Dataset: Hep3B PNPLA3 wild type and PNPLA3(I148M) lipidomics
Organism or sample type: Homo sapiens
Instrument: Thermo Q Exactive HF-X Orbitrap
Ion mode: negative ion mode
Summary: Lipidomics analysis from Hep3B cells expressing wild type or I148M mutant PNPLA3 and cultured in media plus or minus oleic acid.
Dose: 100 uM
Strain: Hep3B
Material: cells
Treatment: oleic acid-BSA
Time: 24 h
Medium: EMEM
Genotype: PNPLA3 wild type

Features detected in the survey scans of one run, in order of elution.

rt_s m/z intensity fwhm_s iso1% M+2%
648 728.602 7.0e4 7 - -
648 220.970 5.8e4 8 - -
649 719.587 3.7e5 11 49 -
649 734.536 2.9e5 4 46 42
649 830.599 2.3e5 5 - -
649 762.125 2.2e5 10 52 -
649 735.582 2.2e5 10 43 -
649 1465.075 2.0e5 7 80 -
649 1463.078 1.9e5 3 - -
649 1448.125 1.8e5 3 - -
649 864.555 1.7e5 4 - -
649 297.153 1.6e5 9 - -
649 1568.067 1.5e5 6 94 -
649 1488.167 1.1e5 8 - -
649 854.577 9.8e4 14 - -
649 851.633 8.8e4 7 - -
649 1500.149 8.5e4 5 136 -
649 691.512 3.7e5 11 - -
649 859.535 2.6e5 12 56 -
649 822.531 1.9e5 10 - -
649 1582.102 1.4e5 10 111 -
650 898.483 2.6e5 6 - -
650 1594.083 2.2e5 5 62 -
650 750.609 1.9e5 10 - -
650 944.563 1.8e5 8 - -
650 768.683 1.6e5 7 - -
650 750.594 1.5e5 5 - -
650 756.408 1.4e5 9 - -
650 752.576 9.3e4 7 - -
650 880.488 8.8e4 11 - -
651 481.332 2.9e5 6 - -
652 762.574 2.4e5 6 - -
652 892.466 2.1e5 7 43 -
652 832.503 2.1e5 10 - -
654 1562.041 1.1e5 5 - -
655 1552.038 3.6e5 6 121 57
655 713.561 2.4e5 10 49 -
655 754.542 1.2e5 14 - -
656 214.474 3.3e5 18 - -
656 924.499 1.7e5 7 - -
656 660.469 1.6e5 18 - -
656 302.829 1.2e5 10 - -
656 838.560 2.5e5 11 59 -
656 788.942 2.3e5 9 55 -
656 1491.088 1.2e5 6 137 -
657 782.109 3.2e5 7 - -
657 795.017 3.0e5 8 - -
657 789.125 1.8e5 7 - -
657 735.497 1.5e5 9 - -
658 918.482 3.3e5 7 - -
658 902.510 1.8e5 4 - -
659 685.482 3.0e5 19 - -
660 1506.133 9.5e4 5 - -
661 720.498 3.3e5 7 72 -
661 1546.084 3.0e5 7 96 46
661 1570.084 2.9e5 5 112 -
661 722.536 2.0e5 9 - -
661 302.833 1.5e5 11 - -
662 776.158 3.7e5 9 51 -
662 776.678 2.8e5 9 - -
662 793.534 2.5e5 12 - -
663 895.550 3.3e5 11 - -
663 776.391 1.5e5 4 - -
663 206.640 1.2e5 6 - -
663 776.437 3.3e5 12 - -
663 1608.120 2.5e5 6 - -
663 777.955 2.3e5 8 - -
663 912.520 2.0e5 17 - -
664 746.514 3.4e5 10 - -
664 744.547 2.2e5 17 - -
664 783.906 2.1e5 11 - -
664 833.529 1.7e5 5 - -
664 890.525 1.5e5 13 - -
664 819.675 1.5e5 8 - -
664 453.431 1.1e5 7 - -
664 206.645 1.0e5 4 - -
665 771.268 2.5e5 9 - -
665 794.537 1.6e5 12 - -
665 761.578 1.4e5 5 - -
666 906.503 3.2e5 16 53 -
666 1609.122 2.0e5 8 - -
666 1576.078 1.9e5 11 107 -
668 761.533 2.9e5 7 - -
668 758.535 2.6e5 4 - -
668 1634.136 2.4e5 5 64 -
668 935.596 1.8e5 7 - -
669 776.698 1.6e5 5 - -
669 873.549 1.6e5 7 - -
670 795.976 2.5e5 19 - -
670 809.229 2.3e5 16 - -
670 1587.129 2.2e5 9 - -
670 1447.058 1.6e5 9 - -
670 1568.085 1.9e5 8 - -
670 200.645 1.5e5 18 - -
672 802.145 2.8e5 17 - -
672 1566.070 2.3e5 5 - -
672 439.416 1.7e5 38 - -
673 1592.090 2.8e5 8 - -
673 929.538 2.7e5 6 - -
673 1619.106 2.3e5 5 116 -
673 711.497 2.2e5 10 - -
673 200.640 1.7e5 19 - -
674 738.149 3.0e5 4 - -
674 1575.045 2.2e5 4 - -
674 736.504 1.7e5 10 - -
675 856.512 2.4e5 10 58 -
676 1601.062 2.5e5 13 97 -
676 932.518 2.1e5 10 - -
677 1562.126 3.2e5 14 - -
677 744.392 2.7e5 4 - -
677 732.694 2.7e5 4 - -
677 689.561 2.7e5 10 - -
677 1518.072 2.4e5 4 88 -
679 821.534 3.5e5 4 - -
679 1626.067 3.1e5 3 - -
679 302.828 2.2e5 17 - -
679 325.184 2.0e5 9 - -
680 747.618 3.5e5 16 - -
680 1572.099 3.3e5 10 - -
680 473.283 2.6e5 12 - -
680 221.644 1.9e5 4 - -
680 727.647 1.8e5 11 - -
681 221.387 3.7e5 6 - -
681 1527.044 3.7e5 9 58 -
681 771.739 2.7e5 8 - -
681 221.639 2.6e5 4 - -
681 765.140 2.2e5 7 - -
682 759.390 2.7e5 9 - -
682 302.831 2.6e5 6 - -
682 221.394 2.6e5 6 - -
683 894.482 3.2e5 9 - -
683 701.584 2.6e5 19 - -
683 1552.047 3.0e5 6 - -
683 1526.040 2.6e5 8 - -
684 1299.778 1.8e5 5 - -
685 1505.073 3.0e5 6 - -
685 299.919 2.9e5 10 - -
686 747.601 3.3e5 8 - -
686 1556.070 2.1e5 5 - -
686 325.184 1.7e5 25 - -
687 848.545 3.8e5 11 - -
687 1534.102 1.4e5 6 - -
688 1586.134 2.4e5 8 64 -
688 1544.084 1.7e5 11 - -
688 453.432 1.7e5 12 - -
688 481.333 1.7e5 20 - -
688 1540.062 1.1e5 4 93 -
689 1472.068 1.5e5 9 91 -
689 1575.117 1.0e5 3 - -
690 814.561 1.8e5 17 50 -
690 1532.092 1.7e5 10 - -
690 964.551 1.2e5 6 - -
690 844.467 1.0e5 7 - -
690 207.144 6.6e4 5 - -
690 1499.084 1.9e5 15 - -
690 455.411 1.2e5 21 - -
691 958.535 1.1e5 8 - -
692 719.586 8.7e4 12 - -
693 769.564 2.0e5 31 - -
693 748.568 1.7e5 25 - -
693 397.369 9.5e4 27 - -
694 226.978 2.1e5 5 - -
694 723.498 1.3e5 11 60 -
694 222.878 1.3e5 12 - -
694 1557.105 1.2e5 7 - -
694 742.632 1.2e5 13 - -
694 845.535 1.1e5 17 - -
694 1574.041 1.1e5 5 - -
695 1568.087 1.5e5 11 95 78
695 1515.061 1.4e5 6 95 -
695 202.633 8.1e4 9 - -
695 1503.044 7.3e4 5 - -
695 773.141 6.8e4 5 - -
696 1552.057 2.7e5 7 104 54
696 878.516 2.5e5 11 53 -
696 1482.052 2.5e5 5 89 34
696 870.482 2.1e5 9 - -
696 1594.103 2.0e5 10 101 42
696 1525.102 1.6e5 10 - -
696 1622.063 9.2e4 6 98 -
696 860.584 8.7e4 8 - -
696 1576.052 8.7e4 10 - -
696 202.637 7.8e4 6 - -
696 824.486 7.5e4 10 - -
696 748.613 7.5e4 8 - -
696 1528.050 6.7e4 8 - -
696 1573.052 5.2e4 6 - -
697 876.499 2.2e5 9 42 -
697 746.432 1.5e5 5 - -
697 900.498 1.4e5 17 - -
697 1578.070 1.1e5 7 - -
697 810.946 9.9e4 6 - -
697 1500.091 9.9e4 8 - -
697 817.298 9.4e4 6 - -
697 1542.073 9.1e4 11 - -
697 703.511 7.7e4 7 - -
697 763.597 2.0e5 13 - -
697 740.151 1.3e5 7 - -
698 734.687 1.2e5 6 - -
698 871.486 1.1e5 10 - -
